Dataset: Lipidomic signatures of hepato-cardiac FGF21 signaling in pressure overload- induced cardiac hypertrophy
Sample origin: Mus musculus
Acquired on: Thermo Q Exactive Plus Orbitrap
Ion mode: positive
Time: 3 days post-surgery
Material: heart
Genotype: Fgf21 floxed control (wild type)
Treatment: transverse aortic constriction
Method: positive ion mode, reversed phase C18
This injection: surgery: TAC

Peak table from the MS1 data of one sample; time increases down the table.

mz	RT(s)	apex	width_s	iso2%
678.5069	297	4.8e5	8	8
323.4919	297	9.7e4	5	-
430.6526	298	1.2e6	7	-
812.5583	298	1.1e6	9	-
1289.9442	298	6.6e5	6	34
802.5371	298	3.5e5	6	-
649.5188	298	3.4e5	5	-
926.5748	298	2.7e5	6	-
931.5304	298	1.2e5	6	-
323.2410	298	1.1e5	5	-
909.5486	298	8.9e4	6	-
820.5837	298	7.7e4	17	-
468.4041	299	4.2e5	6	-
858.5037	299	2.0e5	6	-
822.5621	299	1.2e5	10	-
836.5221	300	2.0e6	6	15
723.5408	300	8.9e5	7	9
838.6070	300	8.2e4	6	-
337.2728	300	3.5e5	8	-
448.4353	300	2.4e5	5	-
806.5128	300	1.9e5	6	-
766.5381	300	1.8e5	9	-
773.5336	300	1.3e5	7	-
795.5151	300	1.1e5	8	-
518.5140	300	7.7e4	4	-
834.6004	300	7.3e4	117	-
339.2886	301	4.3e5	7	-
912.6216	301	3.9e5	7	17
790.5600	301	2.5e5	7	-
774.5069	301	1.0e5	7	-
876.5301	301	9.6e4	6	-
892.5251	301	9.0e4	7	-
818.5895	301	7.6e4	6	-
705.5535	302	3.6e5	6	-
718.4807	302	6.8e4	17	-
812.5214	303	3.7e5	6	14
870.5985	303	2.4e5	7	-
808.5108	303	2.2e5	14	-
961.5287	303	7.3e4	6	-
300.1442	303	7.1e4	268	-
762.5068	304	4.3e5	7	12
719.5689	304	7.5e4	5	-
816.5510	305	8.5e5	8	14
894.5213	306	1.6e5	12	-
814.5726	306	8.0e5	12	13
171.1491	306	5.7e5	217	-
911.5122	306	2.1e5	13	-
884.4923	306	8.5e4	12	-
938.6658	306	7.7e4	10	-
823.5241	306	6.8e4	5	-
184.0730	307	4.6e5	15	-
848.5912	307	2.7e5	8	-
195.1225	307	1.7e5	25	-
827.0347	307	1.2e5	9	-
907.4763	307	9.6e4	10	-
1228.8090	307	7.2e4	3	-
862.6057	308	2.0e6	10	15
876.5586	308	1.1e6	6	4
880.5639	308	6.5e5	6	18
842.5084	308	4.0e5	12	14
498.4142	308	1.1e5	6	-
859.5321	309	5.6e5	6	13
881.5146	309	3.4e5	6	14
728.5219	309	2.8e5	9	-
937.6622	309	1.5e5	10	-
938.6374	309	1.3e5	7	-
788.5237	309	1.2e5	8	-
905.5931	309	1.0e5	5	-
918.6054	309	9.0e4	6	-
859.5129	309	7.0e4	3	-
864.5890	310	2.0e6	9	21
758.4730	310	1.5e5	6	-
912.5151	310	1.1e5	14	-
549.4618	310	7.0e4	4	-
786.5431	311	8.7e4	9	-
886.5703	311	7.1e4	5	-
540.4473	311	7.1e4	95	-
704.5222	312	1.3e6	14	10
553.8938	312	5.6e5	14	-
872.5786	312	1.6e5	6	-
776.5210	312	1.5e5	5	-
742.5378	312	1.1e5	18	-
1107.7846	312	1.1e5	5	-
812.5897	312	9.3e4	5	-
795.5188	312	8.0e4	5	-
834.5264	313	4.8e5	10	-
812.5422	313	2.6e5	8	-
907.5288	313	1.4e5	5	-
623.5026	313	2.7e5	12	-
818.5704	313	1.9e5	5	-
890.6266	314	2.9e5	4	-
1268.3349	314	2.7e5	13	-
1290.9461	314	1.5e5	6	-
645.4754	316	1.3e6	6	-
430.6521	316	6.6e5	5	-
846.5951	316	5.2e5	7	-
768.5510	316	2.8e5	10	-
195.1222	316	1.7e5	10	-
542.5650	316	1.6e5	24	-
765.5274	316	3.3e5	6	-
